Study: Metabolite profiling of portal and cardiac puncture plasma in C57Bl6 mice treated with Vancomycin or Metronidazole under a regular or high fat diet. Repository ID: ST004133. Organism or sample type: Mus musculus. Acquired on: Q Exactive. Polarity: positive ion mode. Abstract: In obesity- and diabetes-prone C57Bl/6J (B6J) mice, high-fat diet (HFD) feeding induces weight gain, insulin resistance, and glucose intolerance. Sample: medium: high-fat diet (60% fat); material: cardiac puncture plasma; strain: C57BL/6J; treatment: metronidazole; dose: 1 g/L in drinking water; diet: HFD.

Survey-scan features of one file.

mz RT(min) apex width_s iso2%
682.533 1.54 2.1e5 4 -
149.132 1.54 1.9e5 6 -
536.162 1.55 1.1e6 4 30
636.551 1.55 6.0e5 5 -
634.535 1.55 5.3e5 4 -
488.391 1.55 4.8e5 5 -
544.454 1.55 3.1e5 5 -
610.535 1.55 2.8e5 5 -
638.331 1.55 2.7e5 5 -
621.305 1.55 2.4e5 3 -
708.505 1.55 2.3e5 5 -
339.287 1.55 1.9e5 6 -
86.096 1.55 2.1e5 2 -
517.427 1.55 1.9e5 5 -
628.189 1.56 9.0e5 3 40
682.357 1.56 4.2e5 5 -
448.347 1.57 3.9e5 4 -
371.098 1.57 1.1e6 4 17
419.313 1.57 7.3e5 5 -
554.172 1.58 6.8e5 4 34
447.344 1.58 1.1e6 4 -
223.062 1.58 5.0e5 5 -
371.313 1.58 3.1e5 6 -
637.300 1.59 2.6e6 5 8
391.281 1.59 1.6e6 4 4
531.271 1.59 5.8e5 4 10
548.298 1.59 4.5e5 4 -
463.127 1.59 3.4e5 3 18
72.701 1.59 2.5e5 5 -
445.117 1.59 2.1e5 5 27
409.181 1.59 2.0e5 4 -
745.510 1.59 1.9e5 4 -
377.226 1.59 5.4e5 4 -
393.203 1.59 3.9e5 4 -
475.376 1.59 2.9e5 5 -
297.080 1.59 2.8e5 4 -
423.344 1.59 2.2e5 5 -
363.250 1.60 3.6e5 4 -
420.329 1.60 7.0e5 4 -
474.376 1.60 3.2e5 5 -
788.280 1.60 2.0e5 4 -
405.370 1.60 1.9e5 4 -
403.230 1.61 2.3e5 4 -
746.498 1.61 2.0e5 3 -
149.022 1.62 9.2e5 6 -
279.230 1.62 5.3e5 7 -
446.345 1.62 4.4e5 4 -
460.360 1.62 4.3e5 4 -
431.349 1.62 3.5e5 4 -
353.118 1.62 3.0e5 4 -
432.329 1.62 2.2e6 3 4
415.302 1.62 1.8e6 3 -
718.467 1.62 1.7e6 4 12
172.114 1.62 1.7e6 5 5
558.396 1.62 8.3e5 4 -
204.086 1.62 6.9e5 6 -
544.381 1.62 6.5e5 4 -
337.141 1.62 5.8e5 3 -
518.366 1.62 4.3e5 5 -
397.292 1.62 4.1e5 4 -
251.045 1.62 3.8e5 3 -
572.411 1.62 2.8e5 5 -
205.085 1.62 2.6e5 3 -
535.321 1.62 2.4e5 3 -
732.482 1.62 2.3e5 4 -
518.402 1.62 2.3e5 4 -
516.350 1.63 1.0e6 3 -
279.157 1.63 9.5e5 3 -
430.313 1.63 8.8e5 3 -
413.287 1.63 4.4e5 4 -
512.282 1.63 4.2e5 2 -
220.135 1.63 3.0e5 3 -
401.287 1.63 2.8e5 4 -
345.254 1.63 2.6e5 3 -
172.169 1.63 2.3e5 3 -
437.284 1.63 2.1e5 4 -
182.080 1.63 1.5e6 3 -
506.235 1.63 1.4e6 3 -
556.271 1.63 6.8e5 3 -
790.524 1.63 5.3e5 3 12
281.245 1.63 4.2e5 6 -
668.249 1.63 3.1e5 3 -
222.096 1.63 2.6e5 6 -
405.301 1.63 2.3e5 3 -
429.319 1.63 2.1e5 4 -
418.313 1.64 3.9e5 4 -
289.235 1.64 3.6e5 3 -
414.225 1.64 2.6e5 3 -
489.208 1.64 2.4e5 3 -
294.204 1.64 2.2e5 3 -
477.391 1.64 2.2e5 5 -
163.074 1.64 1.9e6 3 -
199.168 1.64 6.9e5 4 -
299.256 1.64 6.0e5 5 -
150.054 1.64 5.5e5 3 -
402.281 1.64 4.2e5 3 -
397.412 1.64 3.8e5 3 -
387.271 1.64 3.7e5 3 -
156.137 1.64 2.0e5 3 -
776.508 1.64 2.6e6 3 12
502.334 1.64 2.4e6 3 -
690.436 1.64 1.5e6 3 9
321.164 1.64 1.0e6 2 -
404.298 1.64 9.5e5 3 -
343.151 1.64 8.6e5 3 -
116.052 1.64 5.6e5 4 -
704.451 1.64 5.6e5 3 -
227.199 1.64 5.6e5 6 -
416.297 1.64 4.8e5 2 -
164.033 1.64 4.3e5 3 -
390.282 1.64 4.3e5 3 -
373.256 1.64 3.5e5 3 -
360.178 1.64 3.3e5 3 -
443.309 1.64 3.3e5 3 -
590.386 1.64 3.2e5 4 -
269.097 1.64 3.2e5 3 -
716.451 1.64 3.2e5 3 -
171.137 1.64 2.8e5 4 -
618.416 1.64 2.6e5 5 -
353.136 1.64 2.6e5 3 -
225.183 1.64 2.5e5 5 -
504.277 1.64 2.4e5 2 -
269.245 1.64 2.2e5 4 -
562.355 1.64 2.1e5 4 -
531.404 1.65 2.1e6 3 -
341.350 1.65 1.7e6 4 -
762.492 1.65 7.0e5 3 13
445.364 1.65 5.7e5 6 -
319.224 1.65 4.1e5 6 -
297.240 1.65 4.0e5 4 -
604.402 1.65 3.5e5 3 -
490.371 1.65 3.4e5 4 -
358.292 1.65 3.4e5 3 -
376.266 1.65 3.3e5 4 -
576.371 1.65 3.2e5 4 -
688.420 1.65 2.4e5 3 -
388.265 1.65 1.9e5 3 -
662.406 1.65 8.3e5 3 -
748.476 1.65 8.3e5 4 14
676.420 1.65 8.2e5 3 -
330.261 1.65 5.3e5 9 -
442.168 1.65 4.1e5 3 -
359.240 1.65 3.5e5 3 -
604.437 1.65 2.9e5 5 -
358.199 1.65 2.1e5 3 -
461.361 1.65 1.9e5 8 -
264.052 1.66 6.3e5 3 -
184.096 1.66 5.7e5 3 -
578.255 1.66 3.5e5 4 -
419.240 1.66 2.2e5 3 -
303.229 1.66 1.6e6 3 -
446.307 1.66 9.6e5 5 -
223.168 1.66 7.2e5 5 -
312.324 1.66 2.7e5 4 -
476.355 1.66 2.5e5 3 -
251.199 1.66 2.3e5 6 -
487.323 1.66 2.3e5 3 -
473.308 1.67 1.1e6 3 -
221.152 1.67 5.4e5 5 -
504.351 1.67 5.2e5 4 -
648.390 1.67 4.5e5 4 -
590.422 1.67 4.1e5 4 -
383.328 1.67 4.0e5 15 -
559.380 1.67 3.6e5 4 -
385.343 1.67 3.1e5 4 -
663.409 1.67 3.0e5 3 -
165.090 1.67 2.8e5 4 -
455.297 1.67 2.5e5 3 -
690.612 1.67 3.0e6 4 16
666.613 1.67 7.8e5 3 16
734.462 1.67 3.1e5 4 -
734.270 1.67 2.2e5 4 -
490.334 1.68 1.8e6 4 -
243.209 1.68 2.9e5 2 -
476.319 1.68 1.5e6 5 6
223.987 1.68 6.1e5 4 -
161.131 1.68 4.4e5 3 -
634.374 1.68 4.2e5 4 -
527.354 1.68 2.2e5 4 -
149.132 1.68 1.9e5 4 -
459.292 1.69 1.2e6 4 -
135.116 1.69 4.1e5 4 -
285.092 1.69 3.1e5 4 -
175.147 1.69 2.9e5 3 -
441.282 1.69 2.6e5 4 -
121.100 1.69 2.5e5 3 -
383.364 1.69 2.3e5 2 -
86.096 1.69 2.2e5 6 -
553.331 1.69 2.5e6 3 7
576.406 1.69 2.2e6 4 7
562.391 1.69 1.6e6 4 9
467.258 1.69 1.6e6 3 -
502.240 1.69 8.4e5 4 -
545.365 1.69 4.3e5 4 -
720.446 1.69 2.6e5 4 -
614.239 1.69 2.5e5 5 -
147.116 1.69 2.4e5 4 -
391.282 1.69 3.1e6 3 -
550.382 1.69 1.4e6 4 -
355.260 1.69 4.8e5 3 -
635.451 1.69 3.8e5 5 -
413.214 1.69 3.5e5 8 -
373.271 1.70 1.6e6 3 -
354.261 1.70 3.2e5 5 -
341.266 1.70 2.0e5 9 -
513.339 1.70 2.6e6 4 6
313.319 1.70 1.1e6 5 -
517.334 1.71 1.3e6 3 -
488.319 1.71 1.3e6 5 -
634.447 1.71 1.2e6 4 -
474.303 1.71 1.2e6 5 -
646.535 1.71 1.1e6 3 -
499.323 1.71 1.0e6 4 -
413.250 1.71 9.8e5 3 -
334.220 1.71 7.6e5 5 -
539.316 1.71 5.5e5 3 -
620.359 1.71 4.0e5 4 -
418.276 1.71 3.2e5 7 -
648.549 1.71 3.0e5 3 -
453.243 1.71 2.9e5 3 -
335.234 1.71 2.6e5 3 -
271.203 1.71 2.3e5 3 -
353.245 1.71 3.2e6 3 -
317.193 1.71 7.5e5 5 -
449.146 1.71 5.9e5 4 -
362.251 1.71 4.3e5 3 -
400.238 1.71 3.7e5 3 -
180.101 1.71 3.1e5 4 -
325.250 1.71 3.1e5 3 -
611.498 1.71 2.7e5 3 -
449.327 1.72 2.0e5 3 -
458.271 1.72 8.2e5 2 -
647.539 1.72 4.5e5 3 -
294.152 1.72 4.1e5 5 -
399.235 1.73 1.5e6 3 -
462.199 1.73 5.3e5 3 -
522.235 1.73 4.5e5 4 -
331.209 1.73 3.9e5 3 -
546.360 1.73 3.5e5 4 -
219.194 1.73 2.8e5 4 -
404.261 1.73 2.5e5 7 -
525.300 1.73 3.1e6 3 7
606.417 1.73 2.2e6 3 8
277.126 1.73 1.7e6 5 -
511.285 1.73 1.5e6 3 -
431.297 1.73 8.6e5 5 -
439.227 1.73 7.7e5 3 -
425.212 1.73 5.9e5 3 -
448.323 1.73 5.8e5 4 -
399.271 1.73 4.9e5 3 -
650.638 1.73 4.3e5 3 -
345.224 1.73 4.2e5 4 -
348.235 1.73 3.5e5 4 -
157.049 1.73 3.4e5 4 -
620.431 1.73 3.2e5 3 -
611.371 1.73 2.5e5 3 -
390.245 1.73 2.4e5 5 -
489.303 1.73 3.4e6 3 -
471.292 1.73 2.9e6 3 -
648.624 1.73 1.2e6 3 -
385.219 1.73 1.1e6 3 -
465.243 1.73 7.2e5 5 -
518.330 1.73 6.5e5 5 -
313.235 1.73 6.4e5 5 -
274.199 1.73 6.1e5 9 -
306.189 1.73 5.6e5 4 -
437.212 1.73 5.2e5 5 -
203.090 1.73 5.1e5 5 -
331.245 1.73 4.8e5 4 -
286.291 1.73 4.7e5 4 -
592.401 1.73 4.1e5 3 -
451.227 1.73 3.7e5 4 -
345.261 1.73 2.3e5 4 -
317.230 1.74 1.2e6 4 -
430.239 1.74 4.8e5 3 -
630.612 1.74 3.5e5 3 -
571.380 1.74 3.4e5 4 -
397.218 1.74 3.0e5 5 -
646.608 1.74 2.4e5 3 -
98.984 1.74 2.0e5 2 -
329.147 1.74 8.0e5 4 -
385.255 1.74 5.9e5 4 -
371.204 1.74 5.5e5 3 -
388.157 1.74 4.5e5 4 -
183.148 1.74 2.5e5 4 -
398.191 1.74 2.5e5 4 -
385.292 1.74 2.4e5 3 -
285.288 1.75 2.2e6 5 -
299.219 1.75 9.1e5 4 -
411.196 1.75 5.1e5 3 -
265.102 1.75 3.7e5 4 -
425.250 1.75 3.6e5 5 -
411.234 1.75 3.3e5 4 -
238.179 1.75 2.6e5 4 -
405.163 1.75 2.3e5 2 -
497.269 1.75 1.9e6 4 -
256.189 1.75 1.4e6 4 -
622.608 1.75 1.3e6 3 -
420.293 1.75 9.5e5 3 -
620.592 1.75 5.4e5 3 -
211.108 1.75 3.4e5 3 -
397.180 1.75 2.1e5 1 -
222.169 1.76 2.5e6 3 -
87.044 1.76 2.3e6 3 -
267.170 1.76 2.0e6 3 -
392.225 1.76 1.8e6 3 -
360.235 1.76 1.5e6 5 -
483.253 1.76 1.4e6 4 -
406.277 1.76 1.3e6 3 -
578.386 1.76 1.2e6 3 -
375.199 1.76 9.9e5 4 -
346.220 1.76 8.1e5 4 -
403.266 1.76 6.9e5 5 -
389.251 1.76 6.8e5 5 -
242.173 1.76 3.4e5 4 -
315.131 1.76 2.8e5 5 -
217.142 1.76 2.8e5 4 -
236.111 1.76 2.6e5 3 -
288.215 1.76 2.5e5 5 -
120.044 1.76 2.4e5 2 -
401.338 1.76 2.3e5 3 -
636.623 1.76 2.2e5 2 -
560.229 1.76 2.1e5 4 -
374.251 1.76 2.1e5 5 -
419.178 1.76 1.9e5 4 -
432.189 1.76 1.3e6 3 -
371.240 1.76 1.1e6 2 -
156.137 1.76 1.0e6 3 -
302.230 1.76 8.9e5 6 -
361.183 1.76 8.1e5 3 -
218.137 1.76 7.8e5 10 -
246.168 1.76 5.9e5 5 -
178.085 1.76 5.7e5 3 -
195.137 1.76 3.5e5 4 -
604.598 1.76 3.4e5 3 -
423.196 1.76 3.3e5 4 -
174.148 1.76 3.1e5 3 -
564.370 1.76 3.0e5 4 -
543.350 1.76 2.2e5 3 -
357.188 1.76 2.1e5 2 -
265.178 1.76 2.0e5 7 -
389.286 1.77 1.5e6 3 -
371.276 1.77 1.1e6 3 -
378.209 1.77 1.1e6 3 -
375.235 1.77 5.8e5 4 -
253.178 1.77 3.7e5 4 -
347.204 1.77 2.7e5 3 -
152.106 1.77 2.1e5 4 -
159.064 1.77 2.0e5 3 -
477.286 1.77 2.0e5 2 -
334.256 1.77 2.0e5 4 -
447.256 1.77 2.1e6 3 -
350.215 1.77 8.4e5 4 -
392.261 1.77 7.6e5 2 -
315.178 1.77 7.5e5 9 -
332.204 1.77 7.0e5 3 -
273.204 1.77 6.6e5 4 -
364.230 1.77 6.4e5 5 -
357.224 1.77 6.0e5 4 -
203.127 1.77 4.9e5 3 -
325.197 1.77 4.2e5 4 -
306.225 1.77 3.6e5 3 -
333.188 1.77 3.4e5 2 -
139.111 1.77 3.3e5 4 -
550.356 1.77 2.9e5 2 -
297.204 1.77 2.9e5 4 -
407.280 1.77 2.8e5 3 -
320.204 1.77 2.4e5 6 -
269.209 1.77 2.2e5 5 -
281.209 1.77 2.1e5 4 -
357.261 1.78 1.5e6 3 -
469.238 1.78 1.5e6 3 -
375.271 1.78 1.5e6 3 -
276.215 1.78 1.3e6 4 -
390.209 1.78 1.3e6 3 -
417.282 1.78 1.1e6 6 -
228.158 1.78 7.4e5 3 -
311.182 1.78 5.5e5 4 -
279.111 1.78 4.4e5 4 -
631.234 1.78 4.3e5 2 -
295.188 1.78 3.7e5 3 -
129.090 1.78 3.1e5 5 -
594.578 1.78 2.5e5 2 -
123.116 1.78 2.1e5 5 -
415.229 1.78 2.8e6 3 -
327.214 1.78 6.3e5 6 -
641.255 1.78 5.7e5 4 -
318.188 1.78 5.1e5 3 -
341.230 1.78 4.8e5 5 -
304.173 1.78 4.4e5 3 -
364.194 1.78 4.2e5 3 -
274.163 1.78 4.0e5 10 -
272.184 1.78 3.6e5 5 -
508.205 1.78 3.6e5 4 -
115.075 1.78 3.5e5 3 -
221.116 1.78 3.3e5 4 -
267.194 1.78 3.2e5 5 -
388.202 1.78 3.2e5 4 -
313.139 1.78 3.1e5 2 -
666.634 1.78 3.0e5 2 -
